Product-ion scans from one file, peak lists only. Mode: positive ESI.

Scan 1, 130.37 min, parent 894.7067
# s > 20 %
894.7054
# w ≤ 5 %
40.9618 46.0659 227.1982 593.8184 595.8511 784.5585 825.9650 848.9049 862.1257

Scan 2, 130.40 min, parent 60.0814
# s > 20 %
44.0500 45.0576
# m 5–20 %
43.0291 60.0810
# w ≤ 5 %
43.0177

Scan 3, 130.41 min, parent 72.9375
# s > 20 %
55.9345 72.9368
# m 5–20 %
44.9975 45.0339
# w ≤ 5 %
41.0384 42.0346 43.0370 44.0124 44.0486 45.0596 46.0637 57.0579 58.0216

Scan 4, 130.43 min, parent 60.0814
# s > 20 %
44.0500 45.0580
# m 5–20 %
43.0179 60.0812

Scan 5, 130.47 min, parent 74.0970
# s > 20 %
44.0501 46.0655
# m 5–20 %
74.0968
# w ≤ 5 %
45.0574 56.9363

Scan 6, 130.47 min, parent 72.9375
# s > 20 %
45.0340 55.9345 72.9368
# m 5–20 %
41.0381 44.0501
# w ≤ 5 %
45.3633 55.9987 56.9348

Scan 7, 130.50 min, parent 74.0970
# s > 20 %
44.0503 46.0656 74.0968
# m 5–20 %
45.0573
# w ≤ 5 %
41.0391

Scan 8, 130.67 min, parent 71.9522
# s > 20 %
71.9516
# m 5–20 %
41.0391 44.0499 55.9573 56.0509 56.9646
# w ≤ 5 %
42.0332 55.9344 57.0576

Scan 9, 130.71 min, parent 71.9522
# s > 20 %
71.9520
# m 5–20 %
42.0340 44.0500 55.9568 56.0493 57.0575
# w ≤ 5 %
40.0258 53.0408 55.9323 59.7604

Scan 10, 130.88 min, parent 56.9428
# s > 20 %
55.9345 56.9414
# m 5–20 %
56.9655
# w ≤ 5 %
57.0543

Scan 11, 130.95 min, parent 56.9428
# s > 20 %
56.9415
# m 5–20 %
41.0370 42.0466

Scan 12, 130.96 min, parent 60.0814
# s > 20 %
44.0501 45.0578
# m 5–20 %
43.0183 60.0807
# w ≤ 5 %
42.0355

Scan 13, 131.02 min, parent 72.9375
# s > 20 %
55.9349 72.9372
# m 5–20 %
43.0178 45.0337
# w ≤ 5 %
41.0376 42.0341 43.0427 44.9963 56.9418

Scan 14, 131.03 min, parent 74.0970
# s > 20 %
44.0500 46.0656 74.0970
# w ≤ 5 %
45.0576 59.0614

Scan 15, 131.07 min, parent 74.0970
# s > 20 %
44.0501 46.0656
# m 5–20 %
45.0577 74.0962
# w ≤ 5 %
42.0349

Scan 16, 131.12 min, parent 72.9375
# s > 20 %
55.9347 72.9368
# m 5–20 %
41.0379 45.0345 45.0462
# w ≤ 5 %
42.0352 43.0182 44.0499 54.9454 56.0484 58.0656

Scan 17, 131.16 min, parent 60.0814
# s > 20 %
44.0501
# m 5–20 %
43.0179 45.0577 60.0815
# w ≤ 5 %
42.0334 42.0411 44.0268

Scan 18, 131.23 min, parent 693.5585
# s > 20 %
693.5564
# m 5–20 %
325.2134
# w ≤ 5 %
161.1326 326.2137 369.3487 376.1087 395.0208 428.6755 455.2063 473.7569 579.7505 581.9786 600.0994 618.6177 663.4533

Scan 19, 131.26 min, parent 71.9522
# s > 20 %
44.0492 55.9571 71.9519
# m 5–20 %
42.0344 55.9343 56.0490 57.0580
# w ≤ 5 %
40.1623 41.0397 42.2403 55.9906

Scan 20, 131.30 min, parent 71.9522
# s > 20 %
71.9517
# m 5–20 %
42.0347 43.0531 44.0497 55.9572
# w ≤ 5 %
40.3012 56.0497 70.0654

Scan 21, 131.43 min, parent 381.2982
# s > 20 %
381.2961
# m 5–20 %
84.9619 121.0559 134.0953 135.1146 139.1112 147.0742 162.9984 269.1203 284.7779 292.9884 295.1058 333.0422 335.0429 338.1812 340.2027 341.1874 347.1537
# w ≤ 5 %
72.9669 88.9554 150.9070 160.8991 181.0058 185.0470 246.8051 287.0120 291.8951 303.0338 318.7897 321.0974 350.9487

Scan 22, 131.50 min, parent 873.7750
# s > 20 %
261.2193 573.4839 574.4891 575.4987 576.5065 577.5159 578.5197 599.4999 600.5048 856.7427 873.7698
# m 5–20 %
81.0686 109.1002 113.0960 147.1157 262.2266 263.2339 571.4595 601.5140 602.5153 838.7305 857.7511
# w ≤ 5 %
57.0701 67.0541 95.0847 121.1007 123.0064 134.1010 149.1313 150.1336 161.1297 163.1482 243.2082 264.2382 579.5259 674.5387

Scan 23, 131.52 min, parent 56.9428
# s > 20 %
41.0378 56.9424

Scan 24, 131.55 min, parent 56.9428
# s > 20 %
55.9345 56.9422
# m 5–20 %
56.0496 56.9650
# w ≤ 5 %
56.0220 56.3165

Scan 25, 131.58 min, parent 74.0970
# s > 20 %
44.0500 46.0656
# m 5–20 %
45.0577 74.0964
# w ≤ 5 %
56.9341

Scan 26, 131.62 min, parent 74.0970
# s > 20 %
44.0499 46.0656 74.0969
# m 5–20 %
45.0579
# w ≤ 5 %
43.0549 58.0659

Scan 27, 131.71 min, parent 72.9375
# s > 20 %
45.0341 55.9345 72.9368
# m 5–20 %
43.0190
# w ≤ 5 %
43.0539 44.0501 56.0485

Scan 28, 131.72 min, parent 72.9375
# s > 20 %
45.0338 55.9345 72.9366
# m 5–20 %
43.0175 44.0133
# w ≤ 5 %
56.0488 57.0565 70.0632

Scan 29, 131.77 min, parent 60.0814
# s > 20 %
44.0501 45.0581 60.0808
# w ≤ 5 %
42.0336 43.0177 43.0538

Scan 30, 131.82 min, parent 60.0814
# s > 20 %
44.0501 45.0576
# m 5–20 %
43.0189 60.0808
# w ≤ 5 %
42.0339 43.0267

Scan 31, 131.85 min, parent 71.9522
# s > 20 %
55.9337 71.9518
# m 5–20 %
42.0348 44.0502 55.9574 56.0486 70.0644
# w ≤ 5 %
40.0027 40.1178 40.1865 40.3310 55.0422

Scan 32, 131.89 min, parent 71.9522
# s > 20 %
71.9518
# m 5–20 %
42.0334 55.9341 55.9556 56.0498
# w ≤ 5 %
57.0553

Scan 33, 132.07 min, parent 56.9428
# s > 20 %
41.0401 56.9415
# m 5–20 %
42.0333

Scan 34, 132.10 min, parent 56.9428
# s > 20 %
56.9426
# m 5–20 %
41.0390

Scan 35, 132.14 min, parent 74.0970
# s > 20 %
44.0499 46.0655 74.0965
# w ≤ 5 %
42.0348 45.0575

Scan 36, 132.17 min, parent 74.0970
# s > 20 %
44.0500 46.0656 74.0966
# m 5–20 %
45.0577
# w ≤ 5 %
42.0337 58.0648

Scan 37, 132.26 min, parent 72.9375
# s > 20 %
45.0340 55.9347 72.9370
# m 5–20 %
43.0176 55.9561
# w ≤ 5 %
41.0386 42.0337 42.0428 44.9960 46.0662 55.0542

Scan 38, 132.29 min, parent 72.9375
# s > 20 %
55.9346 72.9369
# m 5–20 %
43.0180 45.0330
# w ≤ 5 %
41.0385 42.0348 43.0548 44.0494 44.9975 56.0243

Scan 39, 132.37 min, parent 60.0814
# s > 20 %
44.0500 45.0577
# m 5–20 %
60.0808
# w ≤ 5 %
42.0343 43.0180 43.0290

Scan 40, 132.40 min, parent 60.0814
# s > 20 %
44.0499 45.0576
# m 5–20 %
43.0185 60.0810
# w ≤ 5 %
42.0354

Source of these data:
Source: Homo sapiens
Instrument: 6545 Q-TOF LC/MS
Study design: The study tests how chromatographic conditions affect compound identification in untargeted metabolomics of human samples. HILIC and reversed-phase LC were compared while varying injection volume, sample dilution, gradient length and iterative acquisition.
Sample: dose: 05 uL injection
Data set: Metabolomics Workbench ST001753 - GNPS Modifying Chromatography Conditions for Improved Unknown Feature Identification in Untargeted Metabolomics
